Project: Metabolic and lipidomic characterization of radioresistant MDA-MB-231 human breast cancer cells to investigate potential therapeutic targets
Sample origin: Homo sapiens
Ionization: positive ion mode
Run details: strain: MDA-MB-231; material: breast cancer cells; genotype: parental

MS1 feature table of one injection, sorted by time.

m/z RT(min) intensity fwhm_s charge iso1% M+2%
850.5 0.51 1.1e4 1 - - -
655.9 0.51 1.1e4 1 - - -
918.3 0.51 1.0e4 1 - - -
827.6 0.51 1.0e4 1 - - -
933.6 0.51 9.8e3 1 - - -
581.5 0.51 9.3e3 1 - - -
703.5 0.52 1.9e4 5 - - -
707.6 0.52 1.8e4 12 - - -
1055.6 0.52 1.6e4 5 - - -
763.6 0.52 1.5e4 3 - - -
1007.4 0.52 1.3e4 2 - - -
756.6 0.52 1.1e4 3 - - -
781.5 0.52 1.1e4 2 - - -
921.0 0.52 1.1e4 1 - - -
957.6 0.52 1.1e4 1 - - -
505.4 0.52 1.0e4 1 - - -
678.6 0.52 1.0e4 1 - - -
1045.8 0.52 9.5e3 1 - - -
896.6 0.52 1.8e4 10 - - -
616.9 0.52 1.8e4 13 - - -
590.6 0.52 1.6e4 5 - - -
616.4 0.52 1.5e4 2 - - -
830.1 0.52 1.3e4 1 - - -
1071.0 0.52 1.2e4 3 - - -
986.8 0.52 1.1e4 1 - - -
1025.6 0.52 1.1e4 2 1 102 -
599.7 0.52 1.1e4 1 - - -
657.1 0.52 1.1e4 1 - - -
1018.7 0.52 1.1e4 2 - - -
620.1 0.52 1.0e4 1 - - -
984.4 0.52 1.0e4 1 - - -
702.9 0.52 9.6e3 1 - - -
975.9 0.52 9.6e3 1 - - -
795.0 0.52 9.5e3 1 - - -
757.9 0.52 1.9e4 4 - - -
598.4 0.52 1.6e4 3 - - -
752.3 0.52 1.4e4 7 - - -
687.9 0.52 1.4e4 1 - - -
1131.0 0.52 1.3e4 2 - - -
987.5 0.52 1.3e4 1 - - -
